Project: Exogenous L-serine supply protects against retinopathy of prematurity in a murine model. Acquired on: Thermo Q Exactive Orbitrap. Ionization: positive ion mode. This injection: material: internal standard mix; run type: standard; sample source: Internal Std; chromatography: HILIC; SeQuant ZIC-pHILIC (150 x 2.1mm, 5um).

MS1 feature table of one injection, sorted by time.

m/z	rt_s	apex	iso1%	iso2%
223.1530	204	1.1e4	-	-
78.3570	204	9.2e3	-	-
273.0596	204	9.1e3	-	-
221.8434	204	8.4e3	-	-
88.4577	204	7.7e3	-	-
315.2994	205	2.1e4	-	-
147.9768	205	1.7e4	-	-
156.1013	205	1.4e4	-	-
184.0597	205	1.3e4	-	-
259.9411	205	8.8e3	-	-
322.8462	207	4.2e4	-	-
132.9644	207	3.5e4	-	-
146.9475	207	2.5e4	-	-
326.8425	207	2.1e4	-	-
137.1069	207	2.1e4	-	-
212.8962	207	1.6e4	-	-
121.0106	207	7.8e3	-	-
324.8444	208	4.9e4	-	-
190.0501	208	4.2e4	-	-
145.9788	208	3.9e4	-	-
135.1013	208	2.7e4	-	-
265.1634	208	2.4e4	-	-
147.0122	208	2.4e4	-	-
125.0596	208	1.8e4	-	-
128.9533	208	1.7e4	-	-
388.2527	208	1.7e4	-	-
245.0232	208	1.6e4	-	-
154.0857	208	1.5e4	-	-
144.1016	208	1.4e4	-	-
207.1485	208	1.2e4	-	-
138.0910	208	1.1e4	-	-
473.3188	208	1.0e4	-	-
751.5636	208	7.7e3	-	-
217.1538	209	3.3e4	-	-
140.1067	209	2.6e4	-	-
235.0599	209	2.3e4	-	-
198.1480	209	1.3e4	-	-
114.1134	209	1.1e4	-	-
327.2000	209	9.9e3	-	-
310.1305	209	9.2e3	-	-
106.0864	209	9.2e3	-	-
345.0964	209	8.9e3	-	-
133.0313	209	7.7e3	-	-
344.2266	211	2.1e4	-	-
148.0963	211	7.8e3	-	-
282.0468	211	7.4e3	-	-
199.9845	211	6.2e3	-	-
128.0452	212	1.4e4	-	-
139.0611	212	1.3e4	-	-
133.0757	212	9.9e3	-	-
131.0812	213	5.6e4	-	-
156.0761	213	5.5e4	-	-
130.0608	213	5.2e4	-	-
154.0969	213	4.9e4	-	-
115.0865	213	4.9e4	-	-
99.0668	213	4.1e4	-	-
151.0974	213	4.0e4	-	-
145.0967	213	3.9e4	-	-
170.0917	213	3.6e4	-	-
129.0656	213	3.5e4	-	-
123.0664	213	3.5e4	-	-
103.0755	213	3.4e4	-	-
153.0765	213	3.3e4	-	-
142.0971	213	3.2e4	-	-
139.0974	213	2.9e4	-	-
99.0919	213	2.7e4	-	-
167.0922	213	2.7e4	-	-
100.0395	213	2.7e4	-	-
168.9918	213	2.5e4	-	-
127.0612	213	2.4e4	-	-
168.0320	213	2.4e4	-	-
179.0920	213	2.1e4	-	-
138.1022	213	1.9e4	-	-
165.0766	213	1.9e4	-	-
155.0810	213	1.5e4	-	-
161.0915	213	1.1e4	-	-
173.1003	213	9.8e3	-	-
116.0706	215	3.9e4	-	-
167.9535	215	3.6e4	-	-
348.9005	215	1.3e4	-	-
388.9317	215	1.1e4	-	-
143.1064	215	9.9e3	-	-
179.1271	216	2.3e4	-	-
166.9852	216	1.3e4	-	-
170.0806	216	1.1e4	-	-
78.3575	216	6.3e3	-	-
168.9925	217	4.9e4	-	-
349.9082	217	2.3e4	-	-
400.8942	217	1.5e4	-	-
227.9428	217	1.3e4	-	-
121.0759	217	8.1e3	-	-
160.0962	217	7.4e3	-	-
181.9721	217	6.9e3	-	-
137.0818	219	5.3e4	-	-
183.9879	219	4.6e4	-	-
135.0133	219	1.5e4	-	-
268.0449	219	1.2e4	-	-
351.9065	219	1.2e4	-	-
334.9587	219	1.1e4	-	-
254.9743	219	9.0e3	-	-
379.2367	219	7.6e3	-	-
188.1274	219	7.5e3	-	-
177.1116	219	7.4e3	-	-
200.0577	219	7.3e3	-	-
184.9204	219	6.8e3	-	-
267.9738	219	6.2e3	-	-
145.0135	220	4.0e4	-	-
229.9138	220	2.1e4	-	-
231.9121	220	1.2e4	-	-
234.0144	220	1.1e4	-	-
231.0463	220	7.9e3	-	-
204.0430	220	7.9e3	-	-
129.0544	220	6.0e3	-	-
317.9363	221	3.8e4	-	-
207.0037	221	2.1e4	-	-
182.0085	221	1.0e4	-	-
226.9504	221	8.0e3	-	-
183.0039	223	5.5e4	-	-
283.1740	223	4.4e4	-	-
300.2005	223	3.2e4	-	-
319.9344	223	1.7e4	-	-
169.0966	223	1.1e4	-	-
286.9788	223	9.6e3	-	-
150.1120	223	7.2e3	-	-
98.0967	223	6.6e3	-	-
108.0809	224	6.2e3	-	-
83.0860	224	6.1e3	-	-
145.0140	226	3.4e4	-	-
129.1020	228	2.3e4	-	-
146.9483	228	1.6e4	-	-
241.1036	228	1.2e4	-	-
130.0659	229	2.7e4	-	-
198.0518	229	1.7e4	-	-
152.1276	229	7.2e3	-	-
120.0556	230	2.7e4	-	-
126.0741	233	1.1e4	-	-
209.1375	235	1.1e4	-	-
447.3948	235	7.0e3	-	-
429.0106	235	6.8e3	-	-
235.1684	235	6.4e3	-	-
415.2103	235	6.1e3	-	-
108.0558	236	4.4e4	-	-
126.0911	236	1.9e4	-	-
313.2724	236	1.1e4	-	-
172.0418	236	6.7e3	-	-
258.9746	236	6.7e3	-	-
193.1621	237	1.1e4	-	-
229.1426	237	6.9e3	-	-
228.1950	237	6.0e3	-	-
223.0956	238	6.4e3	-	-
256.1744	240	1.4e4	-	-
393.2847	240	1.3e4	-	-
376.2582	240	1.2e4	-	-
150.0770	240	8.6e3	-	-
151.0861	240	8.6e3	-	-
117.0658	240	7.1e3	-	-
309.2260	240	6.7e3	-	-
179.0631	240	6.6e3	-	-
137.0706	241	1.5e4	-	-
124.0756	241	9.1e3	-	-
83.0860	241	6.9e3	-	-
137.0455	241	6.8e3	-	-
270.3144	242	1.1e4	-	-
87.0526	244	1.2e4	-	-
664.4552	244	6.9e3	-	-
415.2104	244	6.8e3	-	-
532.4378	245	1.4e4	-	-
474.8921	245	9.3e3	-	-
163.0497	245	8.0e3	-	-
320.2418	245	7.0e3	-	-
680.4780	245	6.4e3	-	-
116.0165	247	2.0e4	-	-
299.0990	247	1.3e4	-	-
163.0384	247	8.3e3	-	-
372.1491	247	7.2e3	-	-
238.9136	247	6.4e3	-	-
388.3406	247	6.2e3	-	-
146.1171	248	4.3e4	-	-
177.1115	248	6.8e3	-	-
266.9816	248	6.5e3	-	-
165.0905	249	9.0e3	-	-
88.4581	249	6.2e3	-	-
87.0557	251	3.9e4	-	-
156.0763	251	2.8e4	-	-
117.0658	251	2.6e4	-	-
141.0767	251	2.3e4	-	-
352.0146	251	1.3e4	-	-
115.0502	251	1.3e4	-	-
515.4113	251	7.2e3	-	-
69.0453	251	6.2e3	-	-
267.9740	252	7.3e3	-	-
112.0394	252	7.1e3	-	-
212.1637	252	6.1e3	-	-
355.9330	253	9.0e3	-	-
212.1485	253	8.0e3	-	-
95.0494	253	7.1e3	-	-
298.9758	253	6.7e3	-	-
311.2565	253	6.4e3	-	-
164.1357	253	6.2e3	-	-
199.9846	253	6.1e3	-	-
